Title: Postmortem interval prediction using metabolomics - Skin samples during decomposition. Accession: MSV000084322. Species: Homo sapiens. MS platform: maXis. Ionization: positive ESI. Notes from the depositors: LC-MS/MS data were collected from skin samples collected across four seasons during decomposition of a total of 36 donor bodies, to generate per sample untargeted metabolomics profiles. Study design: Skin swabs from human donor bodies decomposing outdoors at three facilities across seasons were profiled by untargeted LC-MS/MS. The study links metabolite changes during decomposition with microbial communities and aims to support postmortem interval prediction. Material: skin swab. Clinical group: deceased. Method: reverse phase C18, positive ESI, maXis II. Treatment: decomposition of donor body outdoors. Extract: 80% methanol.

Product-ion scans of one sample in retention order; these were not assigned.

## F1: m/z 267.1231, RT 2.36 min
top: 249.216 249.107 247.245 227.040 215.144 109.094
high: 265.082 245.023 235.083 209.038 202.097 201.044 180.086 123.115

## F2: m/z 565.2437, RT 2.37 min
top: 251.125
mid: 365.133 338.132 338.107 337.104 323.154 252.123
low: 563.258 407.191 361.073 303.089 295.065 251.058 167.078

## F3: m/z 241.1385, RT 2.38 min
top: 241.140
high: 164.083
mid: 223.039 222.096 210.121 207.100 205.079 163.068 126.055 109.101 99.058 99.036 95.089 95.071

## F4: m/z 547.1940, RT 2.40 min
top: 337.104
mid: 365.129 338.103 233.069 231.054
low: 369.151 365.050 299.142 293.083 265.144 241.061 179.068 163.076 153.082

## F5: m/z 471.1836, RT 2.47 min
top: 471.182
mid: 441.171 423.101 301.034 283.127 277.099 261.109 243.080 234.083 219.074 191.081 183.066 133.030 90.950

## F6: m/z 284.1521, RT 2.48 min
top: 284.155
high: 265.255 265.140
mid: 266.136 265.103 247.245 245.054 210.961 199.175 167.143 161.107 147.108 135.080 111.082

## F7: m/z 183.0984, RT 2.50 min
top: 165.089 159.965 105.037 97.101
high: 177.981 165.057 164.938 155.104 141.956 129.964 123.045 108.080 91.044 90.947

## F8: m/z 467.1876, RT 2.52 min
top: 382.036 283.155 283.129 260.086 253.055 223.093 152.998
high: 388.175 265.127 210.125 193.031 183.056 169.078 167.061

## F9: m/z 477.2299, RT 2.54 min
top: 477.227
mid: 337.105
low: 451.179 329.165 319.200 309.193 267.155 265.102 233.080 233.056 196.047 145.053 133.027 95.087

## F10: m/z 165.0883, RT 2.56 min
top: 165.090
mid: 163.020 161.993

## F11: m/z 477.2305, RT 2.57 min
top: 477.228 337.096
high: 338.107 265.095 192.017 133.047
mid: 463.088 417.244 353.143 297.142 267.156 267.126 263.132 115.035

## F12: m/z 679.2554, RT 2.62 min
top: 365.136
high: 366.141 337.102
mid: 338.104 337.049

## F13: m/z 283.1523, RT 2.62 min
top: 283.150
mid: 281.145 281.119 267.153 266.218 265.253 265.229 265.136 265.105 264.117 195.154 142.061 139.113 135.112

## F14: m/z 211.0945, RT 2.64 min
top: 149.062 105.033
high: 211.094 180.080 179.064
mid: 195.108 193.094 176.138 175.116 165.097 163.066 153.037 144.005 95.084

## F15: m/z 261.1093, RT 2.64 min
top: 261.109
mid: 255.090 237.072 219.055
low: 255.047 242.976 234.119 225.139 225.098 173.134 170.984 161.095 123.085 99.048

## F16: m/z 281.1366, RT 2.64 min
top: 281.136
mid: 265.154 265.096 249.066 245.230 239.070 239.045 231.052 229.084 219.178 197.074 175.092 139.107 121.021

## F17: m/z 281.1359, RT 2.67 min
top: 281.136
mid: 279.079 263.134 257.029 249.061 189.090 167.117 147.117 141.058 139.115 139.073 125.128 105.033 97.103

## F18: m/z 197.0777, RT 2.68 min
top: 197.081
mid: 193.039 181.086 179.140 179.104 172.976 163.071 93.066 87.000 82.042

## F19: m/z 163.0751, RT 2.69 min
top: 105.038 105.018
high: 139.985 115.008 106.042 105.071 98.986

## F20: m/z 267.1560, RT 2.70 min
top: 267.155
high: 249.111
low: 250.108 207.096 159.079

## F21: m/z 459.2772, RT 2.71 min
top: 133.088
high: 457.189 391.146 296.258 277.148 261.080 235.084 221.130 205.107 195.113 150.069 135.097 133.048 105.038

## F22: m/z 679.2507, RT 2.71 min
top: 365.136 337.107
mid: 366.133 338.104
low: 338.055 249.092 219.097

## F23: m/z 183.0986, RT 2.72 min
top: 183.096
mid: 159.966 159.926 156.106 156.068 149.103 141.963 141.937 123.048 113.966 113.059 111.067 98.087
low: 141.027

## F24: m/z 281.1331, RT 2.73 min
top: 281.131
mid: 271.032 263.098 251.178 245.212 237.061 209.103 189.058 158.997 139.154 139.079 113.056 97.105 93.071

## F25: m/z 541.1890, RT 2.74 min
top: 541.182
high: 267.068
mid: 397.112 329.077 329.056 306.172 281.102 267.131 229.054 219.098 177.111 169.049 163.988 163.079

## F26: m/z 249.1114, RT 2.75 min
top: 249.108
mid: 233.115 228.048 207.061 203.131 203.069 203.019 195.092 192.115 190.066 185.116 171.075 171.047 111.034

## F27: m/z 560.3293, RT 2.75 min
top: 560.332
high: 543.296 543.251 181.047
mid: 544.309 544.274 337.101 179.065 178.115 163.073 137.053 133.086 111.042 87.044

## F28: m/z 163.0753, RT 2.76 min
top: 163.076
high: 105.034

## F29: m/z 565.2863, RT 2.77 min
top: 565.286
high: 337.108
mid: 391.152 371.056 365.141 365.087 323.142 309.123 307.158 299.092 287.138 251.133 169.084 142.148

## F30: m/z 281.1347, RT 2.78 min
top: 281.137
mid: 265.136 263.128 245.224 134.042 125.121
low: 265.215 221.086 199.088 181.154 165.084 163.115 163.009 121.096

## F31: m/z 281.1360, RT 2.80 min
top: 281.135
mid: 265.256 265.144 262.123 261.050 251.062 237.138 179.066 175.143 167.066 165.091 153.045 143.109 122.081

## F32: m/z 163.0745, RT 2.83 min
top: 163.072 105.035
mid: 157.032 103.036

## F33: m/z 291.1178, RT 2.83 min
top: 291.118
mid: 289.083 258.159 257.154 254.144 254.097 213.111 209.058 195.016 183.107 165.100 165.039 161.994 119.078

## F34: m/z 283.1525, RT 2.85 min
top: 123.041
high: 266.141 247.248 225.110 183.101 163.110 112.085
mid: 265.138 227.187 224.218 176.831 127.075 99.023 95.025

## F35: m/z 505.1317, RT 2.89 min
top: 505.125
mid: 503.326 385.169 293.136 291.076 281.145 267.160 265.092 234.075 233.065 219.114 153.018 99.039 95.090

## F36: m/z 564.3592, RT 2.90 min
top: 564.351 337.103 249.109
high: 547.322 365.133 337.022 309.036
mid: 344.074 338.112 323.148 307.148 283.155 199.060 133.079

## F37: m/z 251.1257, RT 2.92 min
top: 251.125
mid: 249.145 241.078 235.077 234.033 230.081 222.889 217.062 209.116 199.068 169.093 168.884 161.105

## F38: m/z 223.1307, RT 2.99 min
top: 223.129
mid: 162.019 161.097 137.098
low: 218.061 207.006 203.107 169.102 161.057 123.081 109.062 101.080

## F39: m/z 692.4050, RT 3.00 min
top: 692.414
high: 675.374
mid: 675.327 366.144 365.146 351.186 349.169 299.078 285.126 267.142 177.102 155.071 133.089 125.067

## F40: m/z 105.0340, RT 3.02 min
top: 105.035
high: 105.016

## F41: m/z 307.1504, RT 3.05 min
top: 307.148
mid: 305.137 290.153
low: 305.254 289.141 266.968 263.075 245.142 229.082 197.064 180.984 131.052 127.075 108.007

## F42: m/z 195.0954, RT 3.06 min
top: 105.075
high: 177.052 153.091 151.105 151.060 131.971 111.041

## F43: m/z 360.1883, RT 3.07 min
top: 163.075
mid: 341.160 341.105 281.144 235.090 217.112 164.074 155.061 143.103 142.986 133.085 131.072 123.047 105.030

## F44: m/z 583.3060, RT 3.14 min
top: 395.201 267.155
mid: 580.246 395.123 338.115 337.094 321.098 268.155 266.137 265.141 265.111 211.108 209.125 181.047

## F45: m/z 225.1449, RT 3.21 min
top: 225.148
mid: 209.149 207.196 207.079 189.138 173.090 169.118 163.107 153.095 139.076 127.110 125.057 109.093 107.075

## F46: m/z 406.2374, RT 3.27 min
top: 233.077
high: 177.114
mid: 376.130 361.078 333.157 234.079 225.079 221.068 179.074 175.108 133.075 133.055 105.034 87.054

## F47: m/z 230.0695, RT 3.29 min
top: 230.068 150.062 105.033
high: 215.023 212.101 197.009 179.002 149.061
mid: 225.065 223.028 212.073 181.039 160.990 106.034

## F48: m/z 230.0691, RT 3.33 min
top: 150.064 149.054
high: 215.016 213.108 212.103 211.143 153.077 145.021 125.099 115.079 105.038 105.021 93.073
mid: 167.088

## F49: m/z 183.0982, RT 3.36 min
top: 159.968 131.971 111.083

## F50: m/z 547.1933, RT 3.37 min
top: 337.104
mid: 338.107 233.080
low: 335.156 234.080

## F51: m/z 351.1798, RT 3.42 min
top: 235.093
high: 349.166 293.139
mid: 307.137 279.043 277.100 251.079 236.093 197.125 192.114 187.112 149.059 111.045 105.037

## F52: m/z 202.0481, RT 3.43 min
top: 202.047
mid: 199.014 197.065 189.081 183.166 180.000 179.003 165.065 143.010

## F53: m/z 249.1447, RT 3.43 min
top: 249.141
mid: 231.066 215.029 207.121 189.127 183.099 178.998 123.106 105.037 99.081

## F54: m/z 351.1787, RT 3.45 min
top: 349.201 235.091
high: 349.063 335.191 307.141 293.137 277.088 117.096 109.066
mid: 326.136 316.130 276.202 217.135 205.801

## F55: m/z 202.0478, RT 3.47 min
top: 202.047
mid: 197.073 183.100 179.000 167.098 155.141 93.061
low: 183.132 113.094

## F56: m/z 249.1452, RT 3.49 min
top: 249.143
mid: 188.078
low: 241.015 232.794 232.073 215.002 207.027 201.040 192.069 190.108 159.067 135.115

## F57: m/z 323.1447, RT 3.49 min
top: 323.147
mid: 321.241 321.160 319.088 319.018 317.089 315.054 303.193 302.129 215.130 185.078 157.086 119.092 99.076

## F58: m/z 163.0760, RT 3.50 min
top: 163.079
high: 105.033

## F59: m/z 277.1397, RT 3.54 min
top: 277.140
mid: 241.148 235.134 235.080 233.134 230.076 221.081 219.149 215.120 179.051 169.045 163.121 150.997 142.071

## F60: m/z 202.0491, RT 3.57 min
top: 202.050
mid: 199.046 187.221 187.125 179.000 173.121 169.126 161.991 141.059 86.039
